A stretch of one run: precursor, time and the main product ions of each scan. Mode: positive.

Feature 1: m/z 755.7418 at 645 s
711.382	100
712.386	53
578.509	19
710.386	16
713.387	15
753.674	6
695.348	5
696.352	4
734.596	4
172.108	4
516.488	3
626.466	3
735.608	3
491.446	3
199.023	3
297.250	3
399.281	3
591.513	3
127.975	3
542.407	3
134.104	3
694.355	3
752.407	3
580.531	3
711.473	3
313.273	3
739.486	3
320.255	3
682.503	3
710.527	3
753.859	3
709.380	3
714.404	3
145.102	2
449.155	2
244.224	2

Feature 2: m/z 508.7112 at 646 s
405.297	100
469.356	89
506.559	77
179.148	72
269.109	70
364.284	70
365.264	69
465.360	69
270.331	68
439.136	68
410.313	66
444.079	65
505.308	62
505.854	62
280.201	61
293.209	59
308.224	59
434.384	58
489.928	58
182.197	57
250.920	57
466.372	55
492.566	55
137.053	54
375.276	54
506.345	54
406.293	53
485.744	53
158.992	51
202.897	51
226.953	51
349.285	51
457.845	51
466.322	51
267.154	50
439.203	50

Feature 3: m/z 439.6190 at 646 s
437.240	100
371.165	78
214.254	75
242.285	75
400.360	72
362.339	63
340.350	62
437.401	58
437.708	56
402.871	51
215.261	50
437.337	46
239.144	45
424.882	45
232.732	44
249.919	44
395.948	44
401.355	44
426.425	44
306.902	43
335.410	43
105.051	42
369.157	42
437.283	42
216.035	41
294.857	41
373.148	41
297.106	40
323.238	40
437.499	40
365.428	39
371.259	38
126.892	37
237.848	37
436.439	37
437.175	37

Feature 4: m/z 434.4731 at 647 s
226.950	100
253.872	68

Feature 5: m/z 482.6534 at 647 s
480.547	100
254.282	66
464.517	38
226.255	34
258.278	23
441.300	23
255.285	18
226.952	16
352.397	15
188.060	12
365.055	11
256.074	11
282.309	11
442.304	11
432.304	11
146.996	10
369.191	10
375.199	10
240.270	10
179.918	9
220.217	9
335.749	9
453.216	9
231.253	9
187.011	9
203.915	9
371.167	9
480.258	9
381.045	8
474.344	8
228.236	8
256.266	8
230.244	8
333.125	8
384.280	8
410.764	8

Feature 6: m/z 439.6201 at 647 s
437.237	100
437.401	81
436.366	64
242.285	63
372.210	50
214.251	46
295.766	45
227.126	42
404.754	42
210.999	42
235.216	42
362.357	42
394.259	41
127.959	39
341.357	39
309.290	38
402.355	38
158.977	36
165.091	36
214.995	36
357.145	36
369.103	35
371.240	35
437.179	35
355.151	35
389.363	34
431.771	34
371.162	33
426.951	33
437.365	33
438.020	33
215.261	32
436.996	32
236.784	31
238.907	31

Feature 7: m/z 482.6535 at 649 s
480.553	100
254.284	22
258.279	20
441.296	15
464.519	13
481.093	8
363.286	7
155.117	6
417.019	6
446.338	6
411.727	6
465.520	6
366.414	6
479.286	6
480.205	6
254.316	6
265.223	6
305.192	6
392.345	5
269.220	5
282.313	5
242.290	5
248.145	5
242.922	5
340.821	5
329.851	5
466.387	5
259.280	5
442.998	5
463.127	5
240.269	4
226.252	4
256.258	4

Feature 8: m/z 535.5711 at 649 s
533.420	100
405.298	92
237.181	70
517.426	46
532.853	35
221.187	34
392.323	32
433.327	30
406.302	30
407.310	27
424.313	25
421.330	25
377.293	23
515.404	22
399.373	21
533.839	21
321.247	20
434.339	20
391.317	20
445.321	19
280.202	19
294.204	18
362.920	18
235.130	16
363.285	15
319.219	15
226.949	15
398.361	14
425.318	14
422.337	14
447.335	13
349.276	13
209.115	12
284.337	12
533.332	12
146.120	12

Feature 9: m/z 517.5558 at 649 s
441.304	100
515.357	62
226.948	52
515.407	51
422.277	47
462.288	45
514.351	43
451.375	38
237.179	37
228.809	37
424.845	34
254.139	33
484.245	33
169.015	31
179.148	31
321.231	31
407.802	31
177.045	31
270.311	31
333.107	31
358.222	31
480.509	31
158.970	30
161.079	30
195.038	30
212.978	30
243.937	30
105.068	29
320.224	29
396.360	29
405.663	29
514.389	29
514.533	29
215.051	28
303.942	28
446.796	28

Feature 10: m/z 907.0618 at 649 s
441.297	100
489.285	74
226.949	50
438.498	39
491.287	34
490.290	32
770.854	22
453.307	22
634.877	22
430.921	19
443.300	19
702.873	18
439.498	17
436.388	17
442.300	16
362.921	16
434.360	13
65.964	13
903.564	13
601.178	12
494.569	12
566.895	12
228.956	12
657.348	11
493.290	11
519.245	11
492.285	11
301.184	10
311.267	10
438.245	10
499.901	10
233.948	10
549.568	9
667.172	9
301.208	9
242.925	9

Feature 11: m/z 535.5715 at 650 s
433.327	100
235.128	63
434.334	34
236.129	18
392.331	18
533.411	18
293.204	16
221.187	15
268.299	14
237.182	14
398.365	13
517.419	12
319.224	12
435.332	12
518.426	11
421.328	11
471.794	11
371.174	11
433.393	10
401.378	10
514.770	10
306.894	9
265.972	9
337.238	9
365.321	9
399.360	9
438.518	9
532.365	9
300.324	8
330.215	8
284.330	8
394.859	8
278.216	8
282.283	8
284.286	8
101.078	8

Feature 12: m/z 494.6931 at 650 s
492.288	100
491.286	59
226.952	38
456.308	17
455.310	16
362.934	15
491.403	13
357.141	13
454.312	10
492.429	10
492.555	9
320.657	9
285.300	8
301.809	8
242.287	8
324.861	8
430.300	7
266.118	7
428.865	7
453.313	7
159.964	7
477.456	7
492.367	7
382.351	7
425.134	7
457.306	7
242.247	6
365.747	6
158.962	6
261.220	6
471.792	6
181.196	6
446.333	6
197.209	6
315.264	6
334.288	6

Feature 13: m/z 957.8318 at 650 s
489.288	100
491.283	63
453.312	36
490.289	33
492.290	19
455.305	17
493.284	15
454.311	8
226.949	7
494.563	7
456.311	6
494.289	5
495.566	4
362.929	4
535.435	3
491.408	3
489.392	3
453.379	3
490.139	2
955.628	2
489.221	2
455.375	2
417.331	2

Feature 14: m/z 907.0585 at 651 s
441.297	100
226.951	56
491.285	48
489.284	28
438.502	27
439.503	25
442.297	24
634.876	23
430.913	15
158.962	13
494.564	13
903.555	13
490.290	11
493.287	11
698.312	11
362.935	10
886.590	10
492.280	10
566.894	10
702.858	9
288.134	9
521.273	9
431.787	9
154.845	8
453.305	8
434.359	8
657.350	8
441.362	8
560.240	8
164.105	8
869.020	8
264.196	7
482.521	7
436.389	7
440.522	7
407.236	7

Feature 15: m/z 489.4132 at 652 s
453.307	100
454.316	33
455.304	27
487.321	24
487.360	24
226.950	21
216.922	21
282.142	14
471.794	12
487.510	12
291.194	12
352.805	11
300.237	10
486.502	10
487.420	10
378.686	10
456.313	9
108.093	9
487.775	9
218.926	8
270.213	8
389.142	8
394.214	8
424.888	8
353.899	8
162.100	7
318.131	7
158.971	7
203.100	7
464.321	7
486.302	7
185.883	7
486.387	7
156.134	7
242.922	7
405.426	7

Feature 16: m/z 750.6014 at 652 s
709.379	100
711.378	67
710.384	39
712.381	25
713.385	5
695.344	4
694.350	3
693.345	3
746.840	3
709.468	3
747.842	2
710.480	2
488.420	2

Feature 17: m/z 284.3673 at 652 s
135.024	100
179.142	96
158.145	90
248.247	84
259.130	78
235.982	71
118.130	69

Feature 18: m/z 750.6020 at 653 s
709.378	100
711.376	66
710.382	43
712.381	17
713.383	7
693.349	6
695.352	4
226.953	3
746.852	3
696.351	3
748.571	3
747.844	3
694.347	3
709.262	2

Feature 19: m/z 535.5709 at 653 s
469.366	100
470.361	33
517.421	23
226.951	19
393.300	17
533.412	17
221.188	16
318.789	16
363.294	16
223.130	15
209.111	14
419.312	14
364.289	14
403.285	14
158.961	12
438.501	12
238.184	11
284.300	10
471.373	10
532.371	10
177.097	10
223.191	10
284.349	10
391.221	10
468.290	10
303.227	9
167.108	9
267.221	9
518.439	9
265.173	9
278.279	9
467.339	9
453.776	8
270.317	8
455.322	8
221.118	8

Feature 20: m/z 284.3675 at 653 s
151.145	100
117.959	93
170.121	91
226.209	91
200.984	87
268.293	80
192.873	75
153.811	73
146.998	71
266.289	65

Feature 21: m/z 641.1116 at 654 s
226.951	100
331.162	74
336.937	64
158.962	62
434.370	61
362.932	59
458.192	59
573.112	59
132.983	58
262.252	58
575.783	58
623.598	58
638.488	58
309.898	57
439.152	57
496.883	57
612.350	57
282.319	55
508.365	55
263.161	54
284.302	54
333.215	54
357.084	54
473.831	54
359.211	53
435.224	53
637.972	53
206.892	51
358.224	51
604.414	51
252.150	50
472.879	50
507.127	50
572.760	50
231.192	49
506.330	49

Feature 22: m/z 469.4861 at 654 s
466.531	100
467.538	78
467.784	65
466.821	61
467.500	43
265.962	41
226.951	39
467.288	37
466.318	31
125.134	26
236.214	26
467.447	25
264.930	25
333.939	25
111.116	24
337.007	24
252.836	23
410.457	23
284.302	23
130.158	22
242.243	22
400.804	22
160.019	21
431.340	21
427.304	21
109.099	21
354.884	21
467.073	21
269.213	20
388.848	20
465.419	20
289.185	20
200.956	19
399.236	19

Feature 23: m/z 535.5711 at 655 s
469.366	100
405.293	79
518.430	42
223.131	40
221.182	38
363.281	35
470.365	35
532.864	35
433.329	34
528.415	33
487.371	33
216.928	30
520.578	30
397.286	27
419.329	26
222.190	26
243.151	25
456.805	25
207.099	24
445.337	24
263.155	24
510.382	23
533.833	23
256.255	22
335.249	22
532.021	22
280.207	21
458.150	21
180.107	21
454.779	21
281.201	20
362.955	20
397.969	20
264.934	20
222.956	19
398.360	19

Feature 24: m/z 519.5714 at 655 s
270.311	100
517.424	92
321.242	67
473.400	55
517.372	51
517.517	43
503.402	42
419.317	40
517.319	36
59.011	33
235.133	33
408.050	32
487.267	32
452.376	31
226.949	29
409.361	29
319.272	28
330.837	28
511.429	28
451.294	27
488.835	27
516.405	27
446.038	27
322.235	25
467.241	25
247.934	24
268.257	24
406.300	24
438.502	24
354.809	23

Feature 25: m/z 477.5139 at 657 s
441.289	100
419.264	93
474.820	93
128.953	91
209.205	80
235.134	80
365.823	80
435.341	79
246.155	77
475.457	75
238.172	73
256.264	73
474.321	73
165.971	71
254.284	71
339.166	71
439.307	71
284.296	70
108.079	68
226.948	68
307.148	68
327.357	68
445.085	68
464.514	68
121.976	64
270.851	64
264.131	63
475.319	54
475.505	45

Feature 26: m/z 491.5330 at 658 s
489.389	100
242.282	70
489.281	54
291.185	52
453.304	40
454.311	26
282.277	25
426.959	22
402.240	22
488.818	22
255.937	21
309.203	21
281.088	21
219.167	20
242.925	20
319.130	20
486.555	19
289.232	19
450.728	19
455.305	19
458.858	19
216.913	18
310.260	18
488.319	18
435.217	18
489.812	18
226.960	17
490.011	17
398.168	16
357.145	15

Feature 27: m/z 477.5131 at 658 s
475.329	100
256.264	94
475.463	72
243.940	50
315.193	50
303.159	45
174.003	42
474.355	41
350.856	40
441.303	40
158.962	38
228.234	36
264.238	36
466.133	36
270.315	35
387.876	35
391.313	35
416.771	35
199.125	34
363.286	34
411.003	33
474.530	33
312.328	27

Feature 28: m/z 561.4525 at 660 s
559.380	100
558.554	52
559.433	46
559.553	33
327.130	29
559.518	28
558.443	27
527.333	27
533.726	27
109.099	24
558.368	23
471.352	22
533.350	22
329.135	21
493.294	21
226.958	21
158.964	20
330.849	20
480.504	20
97.101	20
250.240	20
359.145	20
393.205	20
161.134	19
253.201	19
288.195	19
291.226	19
558.621	19
355.076	19
541.287	19
346.176	18
519.367	18
525.341	18
322.266	18
362.918	18
499.327	18

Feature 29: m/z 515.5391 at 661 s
226.949	100
513.404	79
515.545	78
112.045	66
317.030	64
419.314	64
243.957	63
317.203	62
293.297	61
419.187	61
184.891	58
449.125	58
249.148	57
336.851	57
451.362	57
511.593	55
512.827	55
471.794	54
158.959	53
215.130	53
471.726	53
513.340	53
495.364	50
181.196	49
320.233	49
373.159	49
430.932	49
242.919	47
477.004	46
477.421	46

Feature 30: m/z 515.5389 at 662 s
317.211	100
319.223	72
513.333	55
226.950	47
513.409	44
318.203	41
320.237	41
415.237	35
242.924	34
318.264	29
318.786	29
299.994	28
337.205	28
235.133	26
375.265	26
267.799	26
441.294	26
157.106	25
374.983	25
472.422	25
431.201	25
163.110	24
310.737	24
362.289	24
133.096	24
227.952	24
315.151	24
379.920	24
475.255	24
265.265	22
291.284	22
129.986	22
169.805	22
315.257	22
318.825	22
362.922	22

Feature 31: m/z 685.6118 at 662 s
683.432	100
650.413	56
360.039	55
452.314	49
284.911	44
558.368	44
310.832	43
375.253	43
620.920	43
480.841	42
200.950	40
270.178	40
498.296	40
230.114	39
556.850	39
252.264	38
397.133	38
361.169	37
447.896	37
609.446	37
669.158	37
315.095	36
401.323	36
621.451	36
644.416	36
651.401	36
682.485	36
268.959	36
226.955	35
525.357	34
529.309	34
573.839	34
614.397	34
642.458	34
683.059	34
158.961	33

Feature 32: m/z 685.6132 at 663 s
683.432	100
226.949	91
683.073	35
400.800	33
583.377	32
237.114	30
671.485	30
207.093	29
294.935	29
496.573	29
598.385	29
651.432	29
343.194	27
438.482	27
622.512	27
134.994	26
311.930	26
363.050	26
618.492	26
634.869	26
158.962	26
465.214	25
491.430	25
504.949	25
515.407	25
155.030	24
427.222	24
442.135	24
518.370	24
254.161	24
429.248	24
447.906	24
219.164	23
479.109	23
583.454	23
627.571	23

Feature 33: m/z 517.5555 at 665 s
515.406	100
515.356	23
514.543	13
319.224	12
243.939	11
317.205	9
226.955	8
325.204	5
515.536	5
366.451	5
318.242	5
288.988	4
335.209	4
340.967	4
362.930	4
425.767	4
158.964	4
207.095	4
269.115	4
484.078	4
315.020	4
321.242	4
419.830	4
128.958	4
216.939	4
405.830	4
441.286	4
363.740	4

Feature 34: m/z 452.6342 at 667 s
259.109	100
205.156	93
282.139	86
415.317	76
388.244	75
269.216	69
410.260	65
416.080	65
450.493	65
237.188	64
413.257	64
235.133	61
311.119	61
367.908	61
371.158	60
419.240	60
391.100	58
414.264	58
403.242	57
369.153	56
235.954	53
393.153	53
181.124	51
228.267	51
384.225	51
301.125	50
377.337	50
378.923	49
436.451	49
419.444	46
385.175	42
419.349	40
259.021	36

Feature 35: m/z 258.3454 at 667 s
256.293	100
189.167	92
232.171	78
256.170	73
178.990	64
187.984	61
241.142	61
256.255	61
110.061	59
129.967	56
243.043	56

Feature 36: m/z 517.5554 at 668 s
515.401	100
515.360	54
319.222	40
226.956	25
514.536	23
404.833	19
500.371	19
379.912	18
165.134	17
329.239	17
514.409	17
252.264	17
311.916	17
473.711	16
235.127	16
355.121	14
260.124	14
311.126	14
462.522	14
149.119	14
231.259	14
367.984	13
312.848	13
317.207	13
331.177	13
347.238	13
371.251	13
354.192	13
478.308	13
282.076	12
501.396	12
515.535	12
251.049	12
360.257	12

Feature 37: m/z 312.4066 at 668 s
226.949	100
175.958	88
228.231	81
310.309	81

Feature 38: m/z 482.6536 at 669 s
480.517	100
254.282	15
256.262	12
464.522	10
258.267	6
226.253	6
228.233	6
282.304	6
442.306	5
441.299	5
270.331	4
455.727	4
128.971	4
246.827	4
208.039	4
187.082	4
255.285	4
243.260	3
269.256	3
146.081	3
212.230	3
231.956	3
174.045	3
226.960	3
409.914	3
436.780	3
347.042	3
156.179	3
243.291	3
463.490	3
171.807	3
386.244	3
481.010	3
310.351	3
338.379	3

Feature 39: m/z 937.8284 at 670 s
659.363	100
226.951	71
362.920	33
522.594	31
660.359	31
702.872	28
294.937	26
430.905	26
455.320	24
681.339	23
239.240	22
770.848	22
924.536	21
456.328	19
455.277	18
699.279	17
320.860	16
213.952	16
293.209	16
493.135	15
578.768	15
634.876	15
313.266	15
356.356	15
517.419	15
312.993	15
437.141	15
519.305	15
683.412	15
802.802	15
452.505	15
566.889	15
573.257	15
157.086	14
216.925	14
389.853	14

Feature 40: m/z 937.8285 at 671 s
226.950	100
659.363	82
775.527	41
681.348	32
660.370	26
294.935	23
453.311	21
699.284	20
934.661	20
424.480	17
522.600	17
362.921	17
682.342	16
430.908	15
489.279	15
776.529	15
457.377	15
738.942	15
850.666	15
306.894	15
660.461	15
158.964	14
401.123	14
405.136	14
670.444	14
892.933	14
935.630	14
95.969	14
388.841	14
270.177	13
313.264	13
751.478	13
760.198	13
934.799	13
347.098	13
491.356	13

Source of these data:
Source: Cyanobacteria
Acquired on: maXis
Preparation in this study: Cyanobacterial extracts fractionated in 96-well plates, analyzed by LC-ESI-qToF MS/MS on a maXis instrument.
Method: LC-ESI-qToF MS/MS, maXis
Project: Cyanobacteria
Accession: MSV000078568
